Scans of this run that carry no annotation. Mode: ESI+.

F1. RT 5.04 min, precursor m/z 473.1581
strong (>30%): 397.275 361.139 339.226 339.158 337.211 197.118 185.128 173.132 133.102
medium (5-30%): 445.120 414.089 333.120 227.178 215.183 213.106 191.108 180.101 165.094 151.985 151.079 109.069 109.028 107.086

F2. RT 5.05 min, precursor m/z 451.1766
strong (>30%): 419.140 334.086 316.073 288.043 260.049 208.062 176.036 86.060
medium (5-30%): 421.139 414.307 336.080 321.257 302.053 290.040 289.046 270.034 244.043 243.044 240.106 215.183 211.150 209.080 199.152 187.149 181.087 177.132 177.037 161.135

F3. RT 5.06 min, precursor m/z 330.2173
strong (>30%): 328.322 123.045
medium (5-30%): 328.200 316.045 245.118 243.069 213.053 207.035 201.094 189.170 188.168 187.221 186.223 186.064 185.058 175.042 170.156 163.039 157.066 155.083 138.090 135.089 110.074 107.047
weak (<5%): 227.108 208.168 140.112

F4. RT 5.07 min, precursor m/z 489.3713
strong (>30%): 407.332 219.172 205.160 201.167 189.166 187.149 177.162 175.149
medium (5-30%): 453.343 425.339 408.332 395.328 207.180 206.164 203.180 199.143 191.184 190.165 188.152 185.134 173.131 163.109 161.132 159.117 145.102 121.101 105.073 95.089

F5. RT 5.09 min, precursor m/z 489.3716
strong (>30%): 407.331 219.175 205.160 201.164 189.165 187.151 177.165
medium (5-30%): 453.334 425.342 408.331 220.179 207.175 206.164 203.181 202.169 191.181 185.134 175.149 173.133 163.113 161.134 159.117 147.119 145.103 133.103 121.101 119.087 105.069

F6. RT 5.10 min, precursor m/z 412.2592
strong (>30%): 271.228 155.012
medium (5-30%): 324.228 316.173 272.215 229.048 165.059 159.117 157.104 135.080 134.073 117.071 107.093

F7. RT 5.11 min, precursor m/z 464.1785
strong (>30%): 297.162 296.157 282.143 270.139
medium (5-30%): 387.196 386.187 385.185 384.168 342.124 333.260 332.263 298.173 298.135 283.138 273.158 272.155 271.146 269.133 268.120 258.135 257.133 256.125 254.112 243.110 227.099 202.087 201.085 161.134

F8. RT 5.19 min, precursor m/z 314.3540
strong (>30%): 186.222 174.184
medium (5-30%): 254.251 207.103 113.061 91.045

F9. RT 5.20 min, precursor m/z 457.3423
strong (>30%): 453.210 339.214 279.208 271.163 245.153 219.094 213.168 205.123 202.060 177.168 175.113 151.078 149.102 119.089 109.102 107.082 106.075

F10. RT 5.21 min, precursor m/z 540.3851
strong (>30%): 184.075
medium (5-30%): 537.301 537.237 522.358 339.236 286.144 279.120 245.115 104.109
weak (<5%): 538.305 337.158 260.136 246.113 205.124 112.050 104.095 86.098

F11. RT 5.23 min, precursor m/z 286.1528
strong (>30%): 201.056
medium (5-30%): 202.060 173.061 171.046 159.045 143.051 135.045 115.056
weak (<5%): 172.049 151.100 144.054 136.048

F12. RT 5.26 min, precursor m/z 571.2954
strong (>30%): 286.144 201.056
medium (5-30%): 287.146 202.059
weak (<5%): 571.289 171.046 151.083 143.051 135.043 112.076

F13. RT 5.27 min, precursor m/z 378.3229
strong (>30%): 376.260 332.304 305.295
medium (5-30%): 334.321 333.307 306.300 302.188 293.198 292.203 275.177 218.135 209.130 95.060
weak (<5%): 343.280 339.223 337.205 335.325 332.233 317.290 315.277 303.284 276.178 251.086 209.096 208.149 201.049 125.069 110.103

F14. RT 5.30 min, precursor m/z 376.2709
strong (>30%): 302.187 293.188 292.204 275.178 218.131 209.129
medium (5-30%): 357.279 332.304 305.298 303.191 261.187 243.210 219.115 215.179 210.130 208.144 201.166 191.120 187.149 161.133 149.130 147.118 135.116 133.102 125.069 121.101 119.084 109.102

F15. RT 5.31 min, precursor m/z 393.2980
strong (>30%): 376.261
medium (5-30%): 377.262 302.185 293.193 292.201 275.166 209.131
weak (<5%): 391.233 358.248 327.207 303.194 294.187 275.196 270.143 226.120 191.142 187.151 157.100 135.085 119.085 110.071 99.048

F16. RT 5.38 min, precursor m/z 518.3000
strong (>30%): 467.267 449.258 431.251 413.237
medium (5-30%): 516.383 515.371 515.329 515.215 495.259 477.255 468.268 451.263 450.262 433.256 432.250 414.252 414.193 395.218 393.160 218.174 185.067 184.076 152.071 144.082 125.001 109.003

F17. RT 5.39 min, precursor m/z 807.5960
strong (>30%): 415.282
medium (5-30%): 417.292 416.281 412.262 411.245 155.071
weak (<5%): 418.296 415.173 413.264 287.061 159.090 135.081 129.102 120.081

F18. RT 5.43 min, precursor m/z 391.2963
strong (>30%): 355.264 309.258 199.148 145.102
medium (5-30%): 373.270 356.266 337.253 319.245 310.259 245.157 227.180 227.147 215.180 213.167 209.134 201.163 185.133 183.119 173.136 171.117 161.133 159.120 157.103 149.134 147.118 133.101 119.085 107.085

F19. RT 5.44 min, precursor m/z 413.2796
strong (>30%): 398.347 395.302 393.279 335.192 273.221 255.210 226.258 199.152 147.117 107.089
medium (5-30%): 411.322 411.284 411.227 337.213 279.226 259.177 223.127 194.033 171.119 159.121 155.063 145.108 133.103 95.088

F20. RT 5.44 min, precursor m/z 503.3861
strong (>30%): 465.245 447.248
medium (5-30%): 501.354 501.277 486.340 448.245 439.294 338.203 196.106 137.095 126.093

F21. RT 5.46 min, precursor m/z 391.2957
strong (>30%): 355.263 309.258 199.149 145.102
medium (5-30%): 356.267 337.253 319.243 310.262 245.155 227.180 227.144 215.180 213.165 201.165 187.149 185.133 173.133 161.134 159.117 157.103 149.134 147.118 133.102 131.086 121.102 119.086 107.086 105.071

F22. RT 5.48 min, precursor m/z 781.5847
strong (>30%): 373.274 355.263 309.259
medium (5-30%): 392.286 391.284 374.277 356.267 338.257 337.253 310.262 145.104
weak (<5%): 375.281 357.269 327.269 319.242 255.173 245.156 215.183 213.164 199.148 163.149 149.132

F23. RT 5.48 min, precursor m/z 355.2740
strong (>30%): 309.257 199.150 149.134 145.103
medium (5-30%): 337.196 310.258 277.191 247.171 227.179 227.145 215.179 213.162 201.164 200.156 197.133 185.134 161.136 159.118 147.119 146.107 145.079 143.087 135.113 133.102 121.099 107.085 105.072 93.072

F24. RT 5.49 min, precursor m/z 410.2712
strong (>30%): 355.263 337.251 310.260 309.259 215.183
medium (5-30%): 373.274 356.271 339.220 297.221 294.228 241.195 241.157 229.159 213.163 201.099 199.144 187.156 179.072 175.155 161.132 159.117 157.100 153.087 147.118 135.122 123.083 109.101 108.079

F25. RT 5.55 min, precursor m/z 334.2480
strong (>30%): 123.045 86.096
medium (5-30%): 224.204 163.081 149.060 140.111 124.046 112.078 87.099
weak (<5%): 210.174 156.138 154.122 147.053 142.129 140.984 137.063 95.082

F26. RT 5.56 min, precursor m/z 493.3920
strong (>30%): 475.371 457.357
medium (5-30%): 491.290 476.370 458.381 457.311 235.130 210.090 207.172 187.156 184.070 175.119 173.107 165.095 149.097 107.090
weak (<5%): 475.256 359.153 205.106 173.136 145.100 126.066 106.078

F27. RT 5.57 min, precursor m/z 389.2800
strong (>30%): 325.252 307.242 213.165 199.149 161.132 147.118 145.102
medium (5-30%): 371.257 355.259 353.249 335.235 327.267 326.258 309.258 243.139 215.179 211.150 201.164 197.135 187.149 173.130 171.117 159.118 157.102 148.123 133.102 119.087 107.086

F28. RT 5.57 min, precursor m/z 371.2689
strong (>30%): 325.252 199.149 147.118 145.101
medium (5-30%): 353.252 335.232 326.255 309.218 307.236 265.200 243.136 225.164 213.163 211.149 201.168 197.131 185.134 183.119 175.152 171.115 169.103 161.138 159.113 157.101 148.125 131.087 119.085 105.071

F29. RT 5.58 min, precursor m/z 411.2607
strong (>30%): 339.215 263.165 221.131 218.114 211.149 203.109 201.166 169.102 159.119 147.115 145.110 138.096 119.049 109.104 101.103

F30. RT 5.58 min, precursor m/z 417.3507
strong (>30%): 415.316 215.180
medium (5-30%): 397.304 381.313 273.220 255.216 253.194 216.181 213.167 203.189 199.151 187.150 185.135 175.150 173.137 171.121 163.113 161.134 159.119 147.118 145.102 135.121 133.103 121.104 119.085 107.084 105.070 95.088

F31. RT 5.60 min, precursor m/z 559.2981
strong (>30%): 500.370 474.192 446.195 412.317 383.296 361.107 326.143 298.145 273.225 243.062 201.054 192.105 166.087
medium (5-30%): 501.374 475.188 389.100 324.162 319.098 307.099 299.143 274.227 255.208 239.067 213.053 190.121 161.133 135.047 112.076

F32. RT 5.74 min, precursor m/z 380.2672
strong (>30%): 265.270 264.269
medium (5-30%): 329.966 321.237 309.953 262.254 245.932 109.101 107.086 96.079

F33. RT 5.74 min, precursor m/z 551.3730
strong (>30%): 180.103
medium (5-30%): 181.106 136.114 126.093
weak (<5%): 549.383 425.313 365.196 305.196 301.191 300.186 299.183 289.200 260.189 259.175 213.957 187.146 165.091 162.070

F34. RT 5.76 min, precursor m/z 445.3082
strong (>30%): 427.280 409.273 331.225 301.180 227.142 173.097
medium (5-30%): 428.289 410.274 405.203 391.259 311.200 295.208 285.243 283.169 265.158 245.154 241.157 237.161 209.136 193.121 185.135 183.121 181.122 165.129 163.113 161.097 159.082 109.065

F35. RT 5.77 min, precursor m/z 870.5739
strong (>30%): 426.257 285.244
medium (5-30%): 448.242 445.296 437.191 427.255 409.257 408.245 405.198 365.209 286.245 254.249 216.065
weak (<5%): 705.917 480.159 446.311 429.295 429.257 410.256 387.180 295.206 287.229 285.170 251.100 215.105 175.117 155.007 120.080

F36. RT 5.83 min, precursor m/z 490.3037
strong (>30%): 431.216 285.243 146.983 104.108
medium (5-30%): 490.301 432.229 221.157 184.075 147.119 109.104 105.112 86.096
weak (<5%): 450.303 431.160 387.196 286.247 216.979 215.181 205.118 197.081 178.103 173.142 161.136 159.116 149.130 149.089 126.103 124.999

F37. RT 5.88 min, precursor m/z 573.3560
strong (>30%): 327.171 315.168 202.085
medium (5-30%): 533.274 328.177 325.157 323.168 316.171 282.167 281.160 269.165 148.073 146.057 123.042
weak (<5%): 571.330 508.013 448.255 313.154 229.066 202.050

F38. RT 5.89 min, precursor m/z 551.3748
strong (>30%): 259.180 180.102 136.113
medium (5-30%): 426.275 301.191 181.104 137.117
weak (<5%): 427.277 305.184 300.183 260.190 252.157 126.094 124.076

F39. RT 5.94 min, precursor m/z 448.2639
strong (>30%): 402.244 388.230 132.012
medium (5-30%): 403.248 389.230 342.219 218.050 192.033 183.119 177.091 173.135 158.027 157.100 149.134 149.045 146.029 145.102 143.090 137.060 133.101 131.084 121.104 119.084 116.072 114.058 107.085 93.070 91.053

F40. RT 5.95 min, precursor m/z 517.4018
strong (>30%): 487.372 184.074
medium (5-30%): 515.369 515.331 491.299 488.386 488.349 485.369 460.219 457.229 449.251 404.131 394.201 281.166 264.268 213.972 201.995 185.077 174.030 82.948

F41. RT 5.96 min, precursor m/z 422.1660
strong (>30%): 270.140
medium (5-30%): 344.178 342.164 284.155 271.142 257.133 256.126
weak (<5%): 343.165 328.147 315.145 285.164 282.137 272.152 255.118 243.118 242.105 201.081

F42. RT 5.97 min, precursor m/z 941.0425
strong (>30%): 187.108
medium (5-30%): 646.354 499.279 298.136 242.183 209.091 188.112 129.101
weak (<5%): 850.392 849.387 720.360 481.273 463.217 428.250 410.232 410.203 387.179 317.149 316.149 268.163 259.089 244.089 240.139 213.123 181.098 171.118 143.114 104.108

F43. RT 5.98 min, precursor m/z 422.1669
strong (>30%): 270.140
medium (5-30%): 344.175 342.161 285.160 284.155 271.144 257.130 256.123 242.109
weak (<5%): 345.179 343.168 328.145 300.110 282.137 272.148 255.115 243.119 215.100 201.082

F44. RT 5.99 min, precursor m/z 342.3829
strong (>30%): 202.217 186.222
medium (5-30%): 267.117 203.216 187.228 187.004 184.207 163.108 147.121 105.037 93.071

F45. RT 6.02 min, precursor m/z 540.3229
strong (>30%): 184.074
medium (5-30%): 524.338 482.233 481.234 478.287 385.339 375.187 339.226 339.199 322.317 257.091 163.039 147.080 125.000 123.045 122.980 104.107 86.100 84.081
weak (<5%): 120.089

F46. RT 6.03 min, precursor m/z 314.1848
strong (>30%): 138.092 131.049
medium (5-30%): 187.075 161.062 153.116 135.044 132.052 103.054
weak (<5%): 229.198 218.872 201.092 201.064 185.046 171.122 171.083 164.111 162.061 161.034 160.052 157.062 143.079 139.099 138.117 121.106 109.104 104.058

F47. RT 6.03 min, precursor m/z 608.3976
strong (>30%): 335.125 286.150 273.144 199.120
medium (5-30%): 606.432 471.259 390.172 337.125 336.130 322.171 287.153 274.141 236.107 211.112 200.119 189.168 182.098 171.124 157.096 156.076 121.083 112.102 95.086

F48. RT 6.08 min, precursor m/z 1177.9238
strong (>30%): 357.277
medium (5-30%): 786.593 785.590 375.288 358.281 339.267
weak (<5%): 767.578 376.291 359.284

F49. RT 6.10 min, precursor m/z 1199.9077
strong (>30%): 415.280
medium (5-30%): 808.574 807.573 433.291 416.283
weak (<5%): 434.294 417.286

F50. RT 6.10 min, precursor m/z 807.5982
strong (>30%): 415.280
medium (5-30%): 433.291 416.284 413.265 357.277
weak (<5%): 434.293 417.288 414.268

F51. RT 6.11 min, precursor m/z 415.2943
strong (>30%): 413.264
medium (5-30%): 358.282 357.276 355.263 337.250 261.183 255.206 247.172 235.167 221.155 215.182 215.141 213.162 197.130 193.124 187.149 175.148 161.133 159.116 157.101 149.132 147.117 145.103 135.117 133.104 131.085 121.102 107.088

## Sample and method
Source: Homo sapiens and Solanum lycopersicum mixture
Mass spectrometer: maXis
Sample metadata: extract: 70/30 methanol/water, SPE Oasis HLB; material: mixture of human serum (NIST SRM 1950), human fecal extracts and tomato seedling extract; serum percent: 50
Dataset: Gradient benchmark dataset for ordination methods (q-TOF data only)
